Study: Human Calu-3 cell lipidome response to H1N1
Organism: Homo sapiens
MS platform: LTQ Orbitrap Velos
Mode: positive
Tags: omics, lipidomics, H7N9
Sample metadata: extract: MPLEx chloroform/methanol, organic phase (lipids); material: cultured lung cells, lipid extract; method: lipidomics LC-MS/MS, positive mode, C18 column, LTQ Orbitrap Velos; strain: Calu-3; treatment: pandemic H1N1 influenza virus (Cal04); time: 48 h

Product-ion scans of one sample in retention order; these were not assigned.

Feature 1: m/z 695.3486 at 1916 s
DOMINANT, over 60% at m/z 597.5823,635.4732,677.0443,677.7553.
MAJOR, 25 to 60% at m/z 184.0423,329.2758,636.4991.
MINOR, 5 to 25% at m/z 294.9519,310.3081,369.0732,410.9893,424.6509,483.3524,507.2315,549.4169,579.4287,602.5237,621.3040,637.4932,644.7307,648.6782,651.3032,652.3426,659.4628,663.3392,664.8609,678.4960,686.4350.

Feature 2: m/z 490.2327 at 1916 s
DOMINANT, over 60% at m/z 222.9734,223.9748.
MAJOR, 25 to 60% at m/z 224.9755.
MINOR, 5 to 25% at m/z 95.0843,97.0999,109.0997,486.2011,487.2069,488.2161,490.2305.
TRACE, up to 5% at m/z 205.9708,206.9800,207.9825.

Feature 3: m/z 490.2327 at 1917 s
DOMINANT, over 60% at m/z 487.2053,488.1982,490.2283.
MINOR, 5 to 25% at m/z 263.2146,471.3531,472.2690,473.3351.

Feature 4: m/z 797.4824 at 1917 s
DOMINANT, over 60% at m/z 184.0704.
MAJOR, 25 to 60% at m/z 797.4904.
MINOR, 5 to 25% at m/z 146.9795,185.0737,592.5650,614.4792,738.5364.
TRACE, up to 5% at m/z 164.9179,656.4856.

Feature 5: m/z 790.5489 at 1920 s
DOMINANT, over 60% at m/z 605.6805,731.5615.
MINOR, 5 to 25% at m/z 184.0092,591.4255,631.8367,649.5619,730.6792,732.8053,746.6581,772.5573,773.6099.
TRACE, up to 5% at m/z 650.4000,703.1914.

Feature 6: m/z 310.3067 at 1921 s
DOMINANT, over 60% at m/z 293.2759.
MAJOR, 25 to 60% at m/z 275.2707.
TRACE, up to 5% at m/z 292.2068.

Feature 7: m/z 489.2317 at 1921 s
DOMINANT, over 60% at m/z 222.9736,489.2288.
MAJOR, 25 to 60% at m/z 487.2135.
MINOR, 5 to 25% at m/z 95.0844,97.1001,223.9751,224.9757,263.2335,485.1997,486.2014.
TRACE, up to 5% at m/z 109.0998,111.1155,123.1153,206.9795,279.2283.

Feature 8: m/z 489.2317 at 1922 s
DOMINANT, over 60% at m/z 487.2157.
MINOR, 5 to 25% at m/z 401.0979,431.2346,433.2902,470.4194,471.3001,480.7719,485.1475,486.2504.
TRACE, up to 5% at m/z 263.2543,469.2737,472.3914.

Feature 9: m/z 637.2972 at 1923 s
DOMINANT, over 60% at m/z 581.2341.
MAJOR, 25 to 60% at m/z 525.1719.
MINOR, 5 to 25% at m/z 329.2378,330.2412,337.0185,393.0808,469.1106,637.2961.

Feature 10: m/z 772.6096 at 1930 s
DOMINANT, over 60% at m/z 755.6471.
MAJOR, 25 to 60% at m/z 183.9767.
MINOR, 5 to 25% at m/z 341.3411,713.6696,754.4919.

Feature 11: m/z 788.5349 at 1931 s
DOMINANT, over 60% at m/z 184.0187,603.5424.
MAJOR, 25 to 60% at m/z 729.4929,770.5779.
MINOR, 5 to 25% at m/z 185.1077,504.2207,647.4396,690.5956,728.6501,745.5389,746.4720,771.8987,780.2834.
TRACE, up to 5% at m/z 476.2396,649.7439,742.6879,767.0587.

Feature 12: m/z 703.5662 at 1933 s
DOMINANT, over 60% at m/z 183.9897.
MAJOR, 25 to 60% at m/z 685.5878.
MINOR, 5 to 25% at m/z 364.3281,365.3187,647.3495,686.4505,693.8738.
TRACE, up to 5% at m/z 513.4512,645.5100,667.3408.

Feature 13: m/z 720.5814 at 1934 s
DOMINANT, over 60% at m/z 184.0190.
MINOR, 5 to 25% at m/z 702.5377.
TRACE, up to 5% at m/z 437.1208.

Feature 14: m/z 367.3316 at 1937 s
DOMINANT, over 60% at m/z 308.9524.
MAJOR, 25 to 60% at m/z 339.9798,349.2267.
MINOR, 5 to 25% at m/z 133.0667,144.9936,147.0755,159.1025,173.1671,187.0596,201.1988,213.1210,219.1206,227.2324,241.2269,255.2007,271.1849,285.2468,293.2617,307.1901,311.3130,350.2584.
TRACE, up to 5% at m/z 161.0585,199.1562,233.1924,247.2741.

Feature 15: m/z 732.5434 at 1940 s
DOMINANT, over 60% at m/z 184.0172.
MINOR, 5 to 25% at m/z 620.4968,713.5886,714.4519,715.5413.
TRACE, up to 5% at m/z 494.3963.

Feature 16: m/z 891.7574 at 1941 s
DOMINANT, over 60% at m/z 804.8278.
MAJOR, 25 to 60% at m/z 607.2385,831.7126,873.6302.
MINOR, 5 to 25% at m/z 491.1787,508.2978,645.6324,663.7067,705.7257,706.6444,741.7068,768.5736,771.6423,777.4464,789.6750,802.8199,804.1841,805.7994,832.8109,833.9508,835.5682,847.6007,848.7549,853.7747,855.4204,864.3120,874.6528,883.2549.

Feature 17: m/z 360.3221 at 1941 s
DOMINANT, over 60% at m/z 105.0685,122.0947,360.3226.
MINOR, 5 to 25% at m/z 119.0839,268.2957,320.8498.

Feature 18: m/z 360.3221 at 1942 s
DOMINANT, over 60% at m/z 122.0173.
MAJOR, 25 to 60% at m/z 105.0165.
MINOR, 5 to 25% at m/z 240.2846,242.3061,342.2171,343.2504.

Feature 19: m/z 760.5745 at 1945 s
DOMINANT, over 60% at m/z 183.9847.
MAJOR, 25 to 60% at m/z 743.5536.
MINOR, 5 to 25% at m/z 485.3876,575.5698,617.5104,704.4735,742.5363.

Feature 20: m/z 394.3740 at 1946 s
DOMINANT, over 60% at m/z 376.2761,377.2568.
MAJOR, 25 to 60% at m/z 334.2487,385.7035.
MINOR, 5 to 25% at m/z 137.0731,164.1384,177.2294,183.0220,235.9764,264.2026,273.1993,294.3567,297.3633,319.0428,331.2471,336.2007,339.1938,349.3750,350.1031,352.3612,359.3695,362.3360,364.0597,388.4665,392.3654.
TRACE, up to 5% at m/z 149.9203,263.0454,281.3219.

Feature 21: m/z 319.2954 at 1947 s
DOMINANT, over 60% at m/z 301.2507.
MINOR, 5 to 25% at m/z 109.1453,123.0835,135.0769,149.0106,151.1626,221.2119,235.2672,249.1693,263.2564,302.1320.
TRACE, up to 5% at m/z 137.0739,163.2027,189.1160,207.2096,259.1827,273.2379.

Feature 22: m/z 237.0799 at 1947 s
DOMINANT, over 60% at m/z 116.9665,195.0332.
MINOR, 5 to 25% at m/z 134.9767,237.0802.

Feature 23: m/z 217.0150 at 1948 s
DOMINANT, over 60% at m/z 217.0149.
MAJOR, 25 to 60% at m/z 155.0681,177.0058.
MINOR, 5 to 25% at m/z 111.0427,114.0898,115.0488,138.9908,157.0949,173.0784,187.0014.
TRACE, up to 5% at m/z 98.9737,101.0581,119.0842,120.9806,133.0992,133.9736,147.1141,158.0101,161.0941,161.1301,175.1091,175.1461,175.9827,199.1071.

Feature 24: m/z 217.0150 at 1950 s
DOMINANT, over 60% at m/z 157.0141.
MAJOR, 25 to 60% at m/z 199.0847.
MINOR, 5 to 25% at m/z 115.0784,155.0652,157.8714,161.0877,173.1118,175.1359,175.9789,200.0511.

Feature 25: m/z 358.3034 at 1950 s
DOMINANT, over 60% at m/z 318.8517,358.3031.
MINOR, 5 to 25% at m/z 229.9201,267.9638,269.9620,300.8405,328.8472.
TRACE, up to 5% at m/z 227.9216.

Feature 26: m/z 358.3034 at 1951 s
DOMINANT, over 60% at m/z 341.2368.
MINOR, 5 to 25% at m/z 247.2163,270.3252,271.2411,285.2936,297.2219,298.9155,302.0450,303.2202,313.2320,314.2133,315.3178,316.2812,317.1134,323.9676,327.2124,330.2218,342.2105.
TRACE, up to 5% at m/z 245.0604,323.1851.

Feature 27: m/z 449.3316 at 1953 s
DOMINANT, over 60% at m/z 431.3655.
MAJOR, 25 to 60% at m/z 389.4186.
MINOR, 5 to 25% at m/z 141.0959,173.1454,181.1141,233.2832,243.0907,253.1935,290.2215,337.3564,351.1933,357.4360,363.3674,375.3316,385.2166,387.3857,390.2858,391.7332,393.2272,403.4013,404.4564,405.2509,406.2578,408.3209,417.4886,418.3902,432.2175,433.1783.

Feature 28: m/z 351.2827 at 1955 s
DOMINANT, over 60% at m/z 333.2462.
MINOR, 5 to 25% at m/z 291.0586,293.1813,305.2762,315.3920,334.2903.
TRACE, up to 5% at m/z 137.1069,181.0835,205.0941,223.1317,287.1964,308.3046.

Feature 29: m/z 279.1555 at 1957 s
DOMINANT, over 60% at m/z 204.9980.
MAJOR, 25 to 60% at m/z 149.0686,167.0562,261.2054.
MINOR, 5 to 25% at m/z 113.1331,223.1200,237.1271,243.2186.
TRACE, up to 5% at m/z 236.0763.

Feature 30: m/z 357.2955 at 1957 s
DOMINANT, over 60% at m/z 316.8536.
MAJOR, 25 to 60% at m/z 267.9638.
MINOR, 5 to 25% at m/z 115.0374,227.9218,326.8487.
TRACE, up to 5% at m/z 317.8568,357.2937.

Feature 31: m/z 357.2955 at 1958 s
DOMINANT, over 60% at m/z 245.1518.
MAJOR, 25 to 60% at m/z 115.0929,339.2938.
MINOR, 5 to 25% at m/z 113.1251,133.0453,227.2455,321.2319,340.2072.
TRACE, up to 5% at m/z 269.0128,313.2334,348.7603.

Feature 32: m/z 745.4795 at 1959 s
DOMINANT, over 60% at m/z 184.0705,219.1710.
MINOR, 5 to 25% at m/z 117.0682,163.1092,185.0740,193.0982.

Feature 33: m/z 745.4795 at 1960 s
DOMINANT, over 60% at m/z 219.0809.
MAJOR, 25 to 60% at m/z 728.3093.
MINOR, 5 to 25% at m/z 183.9720,203.0807,672.2683.

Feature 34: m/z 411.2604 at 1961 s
DOMINANT, over 60% at m/z 231.0748,355.1984.
MAJOR, 25 to 60% at m/z 175.0130.
MINOR, 5 to 25% at m/z 125.1307,217.0148,411.2607.
TRACE, up to 5% at m/z 329.2380.

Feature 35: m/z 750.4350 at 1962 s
DOMINANT, over 60% at m/z 750.4354.
MINOR, 5 to 25% at m/z 184.0708,219.1712,314.1068,370.1690,532.2703.
TRACE, up to 5% at m/z 152.0047,185.0743,185.0910,241.1530,588.3331.

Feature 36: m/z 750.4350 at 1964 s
DOMINANT, over 60% at m/z 532.3153.
MAJOR, 25 to 60% at m/z 314.0739.
MINOR, 5 to 25% at m/z 370.1737,533.3427,588.4821.

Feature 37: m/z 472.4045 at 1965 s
DOMINANT, over 60% at m/z 454.2707,455.2204.
MINOR, 5 to 25% at m/z 106.0924,216.1292,225.0702,230.9510,296.1076,313.3105,329.1879,354.0463,363.9620,387.0830,387.7586,398.4420,409.2850,412.1460,413.0361,414.3473,427.3452,428.2061,429.3906,431.2931,437.4128,442.2885,464.1967.
TRACE, up to 5% at m/z 247.1539,251.0943,330.2149.

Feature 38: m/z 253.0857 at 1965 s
DOMINANT, over 60% at m/z 108.9251,168.9816,229.9202.
MAJOR, 25 to 60% at m/z 116.9665,132.9610,195.0329.
MINOR, 5 to 25% at m/z 95.0843,109.0999,123.1152,126.9355,150.9536,150.9714,193.0003,196.1656,207.2091,211.0265,217.1929,235.1992,239.9153.
TRACE, up to 5% at m/z 111.1147,121.0987,135.1136,149.1293,197.1211,211.9107.

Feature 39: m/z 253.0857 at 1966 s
DOMINANT, over 60% at m/z 194.9757,210.9817,235.1324.
MAJOR, 25 to 60% at m/z 193.0548.
MINOR, 5 to 25% at m/z 168.9768,175.0070,197.2148,207.1425,217.1711.
TRACE, up to 5% at m/z 139.1328,151.0704,194.0880,209.0992.

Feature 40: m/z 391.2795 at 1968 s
DOMINANT, over 60% at m/z 148.9447,279.0732.
MAJOR, 25 to 60% at m/z 113.0685,261.0560.
MINOR, 5 to 25% at m/z 71.0855,167.0600.

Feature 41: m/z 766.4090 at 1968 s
DOMINANT, over 60% at m/z 766.4083.
MAJOR, 25 to 60% at m/z 184.0705.
MINOR, 5 to 25% at m/z 133.0837,146.9796,668.4661,707.4840.
TRACE, up to 5% at m/z 90.0046,247.2004,291.2293,668.0048,712.5209.

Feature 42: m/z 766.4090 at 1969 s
DOMINANT, over 60% at m/z 707.5397,749.5559.
MAJOR, 25 to 60% at m/z 625.5176,668.4585,748.6274.
MINOR, 5 to 25% at m/z 184.0716,496.5252,510.3750,539.4014,548.3452,583.8037,622.3484,628.6063,634.4673,645.6820,665.3221,677.7606,681.9963,684.7474,706.2454,714.4127,723.6995,731.7555,743.7902.
TRACE, up to 5% at m/z 351.2413,493.2370,567.5043,573.4356.

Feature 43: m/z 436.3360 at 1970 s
DOMINANT, over 60% at m/z 98.9830.
MAJOR, 25 to 60% at m/z 342.9989.
MINOR, 5 to 25% at m/z 124.9982,149.0211,210.9470,212.9445,361.0089.
TRACE, up to 5% at m/z 184.0692,208.9505.

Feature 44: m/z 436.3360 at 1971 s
DOMINANT, over 60% at m/z 391.2722.
MINOR, 5 to 25% at m/z 322.0008,323.0287,324.0426,324.8991,343.0534,418.2424,419.2149.
TRACE, up to 5% at m/z 211.0066.

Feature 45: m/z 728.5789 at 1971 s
DOMINANT, over 60% at m/z 133.0840.
MAJOR, 25 to 60% at m/z 184.0705.
MINOR, 5 to 25% at m/z 97.0999,111.1154,117.0893,146.9790,163.1094,177.1095,219.1709.
TRACE, up to 5% at m/z 220.1753,339.2860.

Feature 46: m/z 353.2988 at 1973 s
DOMINANT, over 60% at m/z 353.2995.
TRACE, up to 5% at m/z 95.0847,97.1001,109.0998,111.1158,113.0566,116.9663,121.0991,123.1150,128.9521,135.1145,137.1308,144.8323,149.1308,151.1464,158.9657,165.1625,193.1913,194.7842,206.9737,261.2561,265.1394,273.9888,317.3146,330.9155,335.2866.

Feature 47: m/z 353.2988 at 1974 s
DOMINANT, over 60% at m/z 335.3176.
MINOR, 5 to 25% at m/z 191.1141,200.0731,205.1711.

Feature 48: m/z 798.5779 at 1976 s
DOMINANT, over 60% at m/z 591.6564.
MAJOR, 25 to 60% at m/z 711.6304,739.7137.
MINOR, 5 to 25% at m/z 184.1209,207.9995,448.3314,530.6331,608.4397,658.4264,700.8884,739.0483,752.8682,755.4097,762.5377,767.5596,780.5704,781.5251.
TRACE, up to 5% at m/z 498.2735,588.4808,613.7087,672.5289,753.5566,788.9218.

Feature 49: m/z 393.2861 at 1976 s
DOMINANT, over 60% at m/z 149.0211,150.0246.
MAJOR, 25 to 60% at m/z 151.0257.
MINOR, 5 to 25% at m/z 337.0138.
TRACE, up to 5% at m/z 167.0315.

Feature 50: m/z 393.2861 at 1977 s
DOMINANT, over 60% at m/z 148.9564,149.9762,280.1060,281.1288.
MAJOR, 25 to 60% at m/z 113.0946,150.9829.
MINOR, 5 to 25% at m/z 167.0305,168.0561,169.0852,261.1924,262.1104,263.0975,279.1049,375.3504.
TRACE, up to 5% at m/z 115.1400.

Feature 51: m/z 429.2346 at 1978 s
DOMINANT, over 60% at m/z 318.8687.
MINOR, 5 to 25% at m/z 208.8553,341.0146.
TRACE, up to 5% at m/z 411.3276.
